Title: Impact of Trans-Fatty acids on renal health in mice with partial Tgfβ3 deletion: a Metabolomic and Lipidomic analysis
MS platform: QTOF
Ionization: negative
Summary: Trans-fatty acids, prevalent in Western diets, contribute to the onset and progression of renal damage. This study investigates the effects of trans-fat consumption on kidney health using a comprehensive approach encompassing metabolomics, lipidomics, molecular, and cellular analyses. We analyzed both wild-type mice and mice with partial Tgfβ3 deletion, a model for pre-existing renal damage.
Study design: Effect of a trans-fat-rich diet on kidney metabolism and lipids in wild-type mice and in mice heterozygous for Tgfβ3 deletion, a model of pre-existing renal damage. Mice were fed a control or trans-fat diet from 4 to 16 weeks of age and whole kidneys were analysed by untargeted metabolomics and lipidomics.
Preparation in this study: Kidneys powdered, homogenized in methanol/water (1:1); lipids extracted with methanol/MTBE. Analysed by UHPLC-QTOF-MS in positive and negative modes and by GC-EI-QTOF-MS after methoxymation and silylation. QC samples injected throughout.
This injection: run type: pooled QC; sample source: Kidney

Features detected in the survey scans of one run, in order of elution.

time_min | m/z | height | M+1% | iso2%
27.93 | 452.850 | 1.0e3 | - | -
27.95 | 235.999 | 2.3e3 | - | -
27.96 | 257.920 | 1.4e3 | - | -
27.96 | 162.933 | 1.2e3 | - | -
27.96 | 365.890 | 1.1e3 | - | -
27.96 | 166.866 | 1.1e3 | - | -
27.98 | 406.861 | 3.5e3 | - | -
28.00 | 61.989 | 1.1e3 | - | -
28.00 | 155.915 | 9.8e2 | - | -
28.01 | 398.884 | 1.3e3 | - | -
28.01 | 372.900 | 1.2e3 | - | -
28.01 | 236.927 | 1.1e3 | - | -
28.01 | 225.915 | 1.0e3 | - | -
28.01 | 174.908 | 1.0e3 | - | -
28.01 | 141.888 | 1.0e3 | - | -
28.03 | 336.860 | 2.3e3 | - | -
28.05 | 404.856 | 1.2e3 | - | -
28.05 | 121.029 | 1.1e3 | - | -
28.08 | 890.949 | 1.2e3 | - | -
28.08 | 392.881 | 1.1e3 | - | -
28.10 | 303.914 | 1.1e3 | - | -
28.10 | 530.866 | 1.0e3 | - | -
28.11 | 191.931 | 2.1e3 | - | -
28.13 | 336.865 | 2.5e3 | - | -
28.13 | 269.131 | 1.1e3 | - | -
28.15 | 308.860 | 1.5e3 | - | -
28.15 | 494.873 | 1.1e3 | - | -
28.15 | 190.977 | 1.0e3 | - | -
28.15 | 465.919 | 9.9e2 | - | -
28.16 | 656.032 | 1.2e3 | - | -
28.16 | 232.892 | 1.1e3 | - | -
28.16 | 562.968 | 1.1e3 | - | -
28.18 | 294.885 | 1.0e3 | - | -
28.18 | 310.860 | 9.9e2 | - | -
28.20 | 225.897 | 1.2e3 | - | -
28.20 | 326.877 | 1.0e3 | - | -
28.21 | 203.941 | 1.3e3 | - | -
28.21 | 392.885 | 1.1e3 | - | -
28.21 | 216.871 | 1.1e3 | - | -
28.21 | 337.866 | 1.1e3 | - | -
28.21 | 550.800 | 1.1e3 | - | -
28.23 | 157.931 | 1.5e3 | - | -
28.23 | 303.862 | 1.2e3 | - | -
28.23 | 446.906 | 1.1e3 | - | -
28.25 | 204.955 | 1.5e3 | - | -
28.26 | 262.912 | 1.1e3 | - | -
28.26 | 302.928 | 1.1e3 | - | -
28.26 | 267.934 | 1.1e3 | - | -
28.26 | 681.057 | 1.0e3 | - | -
28.30 | 207.920 | 1.7e3 | - | -
28.30 | 340.984 | 1.2e3 | - | -
28.30 | 676.791 | 1.2e3 | - | -
28.30 | 688.760 | 1.0e3 | - | -
28.31 | 476.833 | 1.3e3 | - | -
28.31 | 439.890 | 9.9e2 | - | -
28.33 | 351.906 | 1.0e3 | - | -
28.35 | 404.857 | 1.0e3 | - | -
28.36 | 173.909 | 1.2e3 | - | -
28.38 | 362.943 | 1.2e3 | - | -
28.38 | 201.893 | 1.1e3 | - | -
28.38 | 128.932 | 9.9e2 | - | -
28.40 | 666.062 | 1.3e3 | - | -
28.40 | 134.988 | 1.2e3 | - | -
28.40 | 618.777 | 1.0e3 | - | -
28.41 | 339.874 | 1.5e3 | - | -
28.41 | 607.039 | 1.2e3 | - | -
28.41 | 155.916 | 9.9e2 | - | -
28.43 | 468.831 | 1.6e3 | - | -
28.43 | 276.899 | 1.3e3 | - | -
28.43 | 178.978 | 1.2e3 | - | -
28.43 | 236.926 | 1.2e3 | - | -
28.43 | 489.827 | 1.1e3 | - | -
28.43 | 494.872 | 1.1e3 | - | -
28.45 | 336.866 | 2.4e3 | - | -
28.46 | 353.857 | 1.6e3 | - | -
28.46 | 290.929 | 1.0e3 | - | -
28.46 | 392.884 | 1.0e3 | - | -
28.50 | 329.959 | 9.9e2 | - | -
28.51 | 148.950 | 1.3e3 | - | -
28.51 | 303.882 | 1.2e3 | - | -
28.51 | 250.982 | 1.2e3 | - | -
28.51 | 239.947 | 1.0e3 | - | -
28.51 | 140.995 | 1.0e3 | - | -
28.53 | 880.085 | 1.3e3 | - | -
28.53 | 305.914 | 1.1e3 | - | -
28.55 | 225.915 | 1.1e3 | - | -
28.55 | 954.103 | 9.9e2 | - | -
28.56 | 255.939 | 1.2e3 | - | -
28.56 | 404.856 | 1.1e3 | - | -
28.56 | 254.987 | 1.0e3 | - | -
28.58 | 180.913 | 2.3e3 | - | -
28.58 | 188.947 | 1.8e3 | - | -
28.58 | 144.870 | 1.2e3 | - | -
28.60 | 326.877 | 1.0e3 | - | -
28.61 | 940.947 | 9.9e2 | - | -
28.63 | 291.883 | 1.3e3 | - | -
28.63 | 233.946 | 1.1e3 | - | -
28.65 | 91.023 | 1.1e3 | - | -
28.66 | 94.917 | 2.5e3 | - | -
28.66 | 542.823 | 1.3e3 | - | -
28.66 | 121.029 | 1.1e3 | - | -
28.68 | 712.957 | 1.1e3 | - | -
28.70 | 84.939 | 1.3e3 | - | -
28.70 | 337.868 | 1.3e3 | - | -
28.70 | 390.874 | 1.1e3 | - | -
28.70 | 155.915 | 9.9e2 | - | -
28.71 | 190.977 | 1.1e3 | - | -
28.71 | 144.922 | 9.8e2 | - | -
28.73 | 195.948 | 1.1e3 | - | -
28.75 | 421.841 | 1.6e3 | - | -
28.75 | 61.989 | 1.3e3 | - | -
28.75 | 222.981 | 1.1e3 | - | -
28.76 | 540.820 | 1.4e3 | - | -
28.76 | 117.936 | 1.2e3 | - | -
28.78 | 148.951 | 1.3e3 | - | -
28.80 | 330.896 | 1.3e3 | - | -
28.80 | 56.964 | 1.0e3 | - | -
28.80 | 138.891 | 1.0e3 | - | -
28.80 | 344.978 | 1.0e3 | - | -
28.81 | 312.172 | 1.2e3 | - | -
28.83 | 762.951 | 1.1e3 | - | -
28.85 | 162.933 | 1.3e3 | - | -
28.85 | 608.804 | 1.1e3 | - | -
28.86 | 336.864 | 2.6e3 | - | -
28.86 | 151.892 | 1.5e3 | - | -
28.86 | 97.946 | 9.9e2 | - | -
28.88 | 203.941 | 1.2e3 | - | -
28.88 | 233.945 | 1.1e3 | - | -
28.88 | 294.885 | 1.1e3 | - | -
28.90 | 339.875 | 1.4e3 | - | -
28.90 | 296.990 | 1.3e3 | - | -
28.90 | 233.930 | 1.1e3 | - | -
28.91 | 276.895 | 1.2e3 | - | -
28.93 | 336.859 | 2.5e3 | - | -
28.93 | 118.944 | 1.8e3 | - | -
28.93 | 618.782 | 1.1e3 | - | -
28.95 | 122.931 | 2.3e3 | - | -
28.95 | 336.876 | 2.1e3 | - | -
28.95 | 129.976 | 1.6e3 | - | -
28.95 | 393.172 | 1.3e3 | - | -
28.95 | 418.847 | 1.1e3 | - | -
28.95 | 612.964 | 1.1e3 | - | -
28.95 | 622.775 | 1.0e3 | - | -
28.96 | 119.932 | 1.2e3 | - | -
28.96 | 174.908 | 1.1e3 | - | -
28.96 | 840.953 | 9.8e2 | - | -
28.98 | 466.826 | 1.0e3 | - | -
29.01 | 137.873 | 1.0e3 | - | -
29.03 | 956.967 | 1.2e3 | - | -
29.03 | 258.982 | 1.0e3 | - | -
29.06 | 545.969 | 1.0e3 | - | -
29.08 | 196.920 | 1.0e3 | - | -
29.08 | 404.861 | 9.8e2 | - | -
29.11 | 96.939 | 1.1e3 | - | -
29.11 | 660.819 | 9.9e2 | - | -
29.13 | 195.948 | 1.0e3 | - | -
29.15 | 128.933 | 1.0e3 | - | -
29.18 | 291.884 | 1.2e3 | - | -
29.18 | 173.910 | 1.1e3 | - | -
29.20 | 211.918 | 2.0e3 | - | -
29.21 | 336.860 | 2.4e3 | - | -
29.21 | 160.976 | 2.2e3 | - | -
29.21 | 325.905 | 1.3e3 | - | -
29.23 | 301.932 | 1.3e3 | - | -
29.23 | 308.906 | 1.2e3 | - | -
29.23 | 365.889 | 1.2e3 | - | -
29.24 | 203.890 | 1.1e3 | - | -
29.26 | 233.940 | 1.1e3 | - | -
29.26 | 157.931 | 1.1e3 | - | -
29.28 | 952.106 | 1.1e3 | - | -
29.28 | 278.907 | 1.1e3 | - | -
29.28 | 550.800 | 1.0e3 | - | -
29.29 | 336.876 | 2.4e3 | - | -
29.29 | 181.926 | 1.4e3 | - | -
29.29 | 131.996 | 1.2e3 | - | -
29.29 | 303.912 | 1.1e3 | - | -
29.29 | 534.018 | 1.0e3 | - | -
29.31 | 290.932 | 1.0e3 | - | -
29.31 | 260.863 | 1.0e3 | - | -
29.33 | 96.939 | 1.3e3 | - | -
29.33 | 476.830 | 1.3e3 | - | -
29.33 | 84.939 | 1.0e3 | - | -
29.34 | 1047.937 | 1.7e3 | - | -
29.36 | 339.875 | 1.2e3 | - | -
29.38 | 523.988 | 1.0e3 | - | -
29.41 | 190.977 | 1.4e3 | - | -
29.41 | 88.934 | 1.1e3 | - | -
29.41 | 303.916 | 1.0e3 | - | -
29.43 | 511.822 | 1.2e3 | - | -
29.43 | 225.897 | 1.1e3 | - | -
29.43 | 308.864 | 1.0e3 | - | -
29.44 | 151.891 | 1.5e3 | - | -
29.44 | 116.986 | 1.4e3 | - | -
29.44 | 466.832 | 1.1e3 | - | -
29.46 | 328.981 | 1.2e3 | - | -
29.46 | 413.001 | 1.1e3 | - | -
29.46 | 376.949 | 1.0e3 | - | -
29.48 | 131.996 | 1.4e3 | - | -
29.48 | 451.969 | 1.0e3 | - | -
29.49 | 116.928 | 1.3e3 | - | -
29.49 | 248.887 | 1.2e3 | - | -
29.51 | 219.951 | 1.8e3 | - | -
29.51 | 950.944 | 1.0e3 | - | -
29.51 | 792.953 | 9.9e2 | - | -
29.51 | 297.901 | 9.8e2 | - | -
29.54 | 607.039 | 1.2e3 | - | -
29.54 | 171.875 | 1.2e3 | - | -
29.54 | 321.893 | 1.1e3 | - | -
29.54 | 390.876 | 1.1e3 | - | -
29.56 | 178.976 | 1.3e3 | - | -
29.56 | 329.958 | 1.0e3 | - | -
29.58 | 1065.992 | 1.4e3 | - | -
29.58 | 340.204 | 1.1e3 | - | -
29.58 | 257.918 | 1.1e3 | - | -
29.58 | 524.979 | 1.0e3 | - | -
29.58 | 291.883 | 9.9e2 | - | -
29.59 | 209.927 | 2.1e3 | - | -
29.59 | 840.954 | 1.0e3 | - | -
29.63 | 180.913 | 2.3e3 | - | -
29.63 | 166.866 | 1.2e3 | - | -
29.64 | 375.951 | 3.5e3 | - | -
29.64 | 437.815 | 2.2e3 | - | -
29.64 | 508.874 | 1.0e3 | - | -
29.64 | 302.928 | 1.0e3 | - | -
29.66 | 310.860 | 1.2e3 | - | -
29.68 | 305.862 | 1.8e3 | - | -
29.68 | 306.860 | 1.2e3 | - | -
29.68 | 494.873 | 1.0e3 | - | -
29.69 | 225.897 | 1.1e3 | - | -
29.71 | 236.928 | 1.2e3 | - | -
29.71 | 250.982 | 1.2e3 | - | -
29.71 | 398.911 | 1.0e3 | - | -
29.74 | 336.865 | 2.7e3 | - | -
29.74 | 121.029 | 1.2e3 | - | -
29.74 | 248.887 | 1.2e3 | - | -
29.74 | 340.984 | 1.0e3 | - | -
29.76 | 328.981 | 1.4e3 | - | -
29.76 | 96.939 | 1.3e3 | - | -
29.76 | 562.969 | 1.0e3 | - | -
29.78 | 138.906 | 2.3e3 | - | -
29.78 | 116.986 | 1.7e3 | - | -
29.78 | 879.088 | 1.1e3 | - | -
29.79 | 225.915 | 1.2e3 | - | -
29.81 | 446.906 | 1.3e3 | - | -
29.81 | 291.884 | 1.2e3 | - | -
29.81 | 303.861 | 1.2e3 | - | -
29.81 | 232.892 | 1.0e3 | - | -
29.83 | 742.955 | 1.1e3 | - | -
29.84 | 938.934 | 1.6e3 | - | -
29.84 | 672.955 | 1.1e3 | - | -
29.84 | 444.014 | 1.1e3 | - | -
29.84 | 152.979 | 1.0e3 | - | -
29.86 | 339.988 | 1.7e3 | - | -
29.86 | 480.814 | 1.1e3 | - | -
29.86 | 392.882 | 1.1e3 | - | -
29.86 | 363.927 | 1.0e3 | - | -
29.88 | 805.069 | 1.2e3 | - | -
29.88 | 262.911 | 1.1e3 | - | -
29.89 | 355.029 | 2.6e3 | - | -
29.91 | 255.939 | 1.2e3 | - | -
29.91 | 201.894 | 1.1e3 | - | -
29.91 | 276.894 | 1.1e3 | - | -
29.93 | 151.891 | 1.7e3 | - | -
29.93 | 290.930 | 1.0e3 | - | -
29.93 | 556.813 | 9.9e2 | - | -
29.94 | 878.087 | 1.3e3 | - | -
29.96 | 257.921 | 1.6e3 | - | -
29.96 | 295.990 | 1.5e3 | - | -
29.96 | 190.977 | 1.0e3 | - | -
29.98 | 117.936 | 1.1e3 | - | -
29.98 | 310.861 | 1.0e3 | - | -
29.98 | 225.897 | 1.0e3 | - | -
29.99 | 266.151 | 1.0e3 | - | -
30.01 | 116.928 | 1.2e3 | - | -
30.01 | 61.989 | 1.1e3 | - | -
30.01 | 195.948 | 1.0e3 | - | -
30.01 | 118.898 | 9.8e2 | - | -
30.03 | 119.932 | 1.2e3 | - | -
30.03 | 157.931 | 1.0e3 | - | -
30.04 | 489.827 | 1.1e3 | - | -
30.04 | 393.894 | 1.1e3 | - | -
30.04 | 276.900 | 1.1e3 | - | -
30.04 | 805.069 | 1.1e3 | - | -
30.06 | 191.950 | 2.8e3 | - | -
30.06 | 148.950 | 1.2e3 | - | -
30.06 | 511.822 | 1.1e3 | - | -
30.08 | 447.973 | 2.4e3 | - | -
30.09 | 385.981 | 2.9e3 | - | -
30.09 | 804.069 | 1.5e3 | - | -
30.09 | 246.936 | 1.0e3 | - | -
30.09 | 363.924 | 1.0e3 | - | -
30.13 | 182.898 | 1.8e3 | - | -
30.13 | 421.838 | 1.2e3 | - | -
30.13 | 201.893 | 1.2e3 | - | -
30.13 | 712.956 | 1.0e3 | - | -
30.14 | 276.894 | 1.3e3 | - | -
30.14 | 325.904 | 1.3e3 | - | -
30.14 | 465.919 | 1.1e3 | - | -
30.16 | 1049.934 | 1.2e3 | - | -
30.16 | 670.029 | 1.0e3 | - | -
30.16 | 398.885 | 1.0e3 | - | -
30.18 | 336.866 | 2.6e3 | - | -
30.18 | 294.953 | 1.6e3 | - | -
30.18 | 608.805 | 1.0e3 | - | -
30.19 | 328.956 | 3.3e3 | - | -
30.19 | 448.974 | 1.1e3 | - | -
30.21 | 233.945 | 1.0e3 | - | -
30.23 | 185.925 | 1.4e3 | - | -
30.23 | 308.906 | 1.1e3 | - | -
30.23 | 305.913 | 1.0e3 | - | -
30.24 | 164.837 | 1.1e3 | - | -
30.24 | 268.983 | 1.1e3 | - | -
30.26 | 288.936 | 3.5e3 | - | -
30.26 | 128.932 | 1.0e3 | - | -
30.31 | 328.980 | 1.5e3 | - | -
30.31 | 119.932 | 1.0e3 | - | -
30.33 | 162.933 | 1.2e3 | - | -
30.33 | 413.001 | 1.1e3 | - | -
30.33 | 592.835 | 1.1e3 | - | -
30.34 | 838.940 | 2.2e3 | - | -
30.34 | 188.933 | 2.0e3 | - | -
30.34 | 203.890 | 1.0e3 | - | -
30.34 | 225.897 | 9.9e2 | - | -
30.36 | 596.008 | 1.4e3 | - | -
30.36 | 144.870 | 1.3e3 | - | -
30.38 | 370.002 | 2.4e3 | - | -
30.38 | 154.898 | 1.2e3 | - | -
30.38 | 291.886 | 1.1e3 | - | -
30.39 | 215.866 | 1.7e3 | - | -
30.39 | 248.884 | 1.5e3 | - | -
30.39 | 534.019 | 1.0e3 | - | -
30.41 | 88.934 | 1.1e3 | - | -
30.43 | 521.991 | 1.7e3 | - | -
30.43 | 489.827 | 1.1e3 | - | -
30.44 | 278.908 | 1.1e3 | - | -
30.44 | 1019.956 | 1.1e3 | - | -
30.44 | 311.961 | 1.0e3 | - | -
30.46 | 204.955 | 1.4e3 | - | -
30.46 | 171.875 | 1.3e3 | - | -
30.46 | 376.950 | 1.3e3 | - | -
30.46 | 266.151 | 1.0e3 | - | -
30.46 | 681.057 | 1.0e3 | - | -
30.48 | 188.940 | 1.8e3 | - | -
30.48 | 290.932 | 1.1e3 | - | -
30.48 | 194.950 | 1.0e3 | - | -
30.49 | 188.933 | 2.2e3 | - | -
30.49 | 97.947 | 1.1e3 | - | -
30.49 | 201.892 | 1.0e3 | - | -
30.49 | 195.947 | 1.0e3 | - | -
30.51 | 460.000 | 1.3e3 | - | -
30.53 | 341.109 | 1.3e3 | - | -
30.54 | 303.883 | 1.1e3 | - | -
30.56 | 336.866 | 2.5e3 | - | -
30.56 | 255.010 | 1.8e3 | - | -
30.56 | 181.992 | 1.1e3 | - | -
30.56 | 879.087 | 9.9e2 | - | -
30.58 | 178.954 | 1.5e3 | - | -
30.58 | 872.942 | 1.2e3 | - | -
30.58 | 448.975 | 1.0e3 | - | -
30.58 | 148.951 | 1.0e3 | - | -
30.59 | 638.955 | 1.7e3 | - | -
30.59 | 305.863 | 1.6e3 | - | -
30.59 | 256.934 | 1.6e3 | - | -
30.59 | 656.032 | 1.1e3 | - | -
30.59 | 398.884 | 1.1e3 | - | -
30.59 | 233.946 | 1.0e3 | - | -
30.61 | 236.928 | 1.4e3 | - | -
30.61 | 257.918 | 1.4e3 | - | -
30.61 | 321.894 | 1.4e3 | - | -
30.61 | 730.050 | 1.3e3 | 66 | -
30.61 | 225.026 | 1.2e3 | - | -
30.61 | 248.884 | 1.1e3 | - | -
30.61 | 294.885 | 1.1e3 | - | -
30.61 | 662.960 | 1.0e3 | - | -
30.63 | 95.953 | 1.3e3 | - | -
30.63 | 545.969 | 1.1e3 | - | -
30.64 | 712.957 | 1.1e3 | - | -
30.66 | 61.989 | 1.2e3 | - | -
30.66 | 84.939 | 1.1e3 | - | -
30.66 | 164.837 | 1.1e3 | - | -
30.68 | 418.847 | 1.2e3 | - | -
30.69 | 404.856 | 1.2e3 | - | -
30.69 | 121.030 | 1.1e3 | - | -
30.69 | 676.791 | 1.0e3 | - | -
30.69 | 88.934 | 9.9e2 | - | -
30.71 | 248.886 | 1.4e3 | - | -
30.71 | 520.909 | 1.1e3 | - | -
30.71 | 294.885 | 1.1e3 | - | -
30.71 | 166.866 | 1.0e3 | - | -
30.73 | 374.955 | 2.3e3 | - | -
30.73 | 458.862 | 1.2e3 | - | -
30.73 | 303.914 | 1.1e3 | - | -
30.74 | 740.080 | 1.4e3 | - | -
30.74 | 293.878 | 1.1e3 | - | -
30.76 | 336.860 | 2.8e3 | - | -
30.76 | 180.913 | 2.3e3 | - | -
30.76 | 329.959 | 1.2e3 | - | -
30.76 | 291.883 | 1.0e3 | - | -
30.78 | 219.950 | 1.7e3 | - | -
30.78 | 258.983 | 1.0e3 | - | -
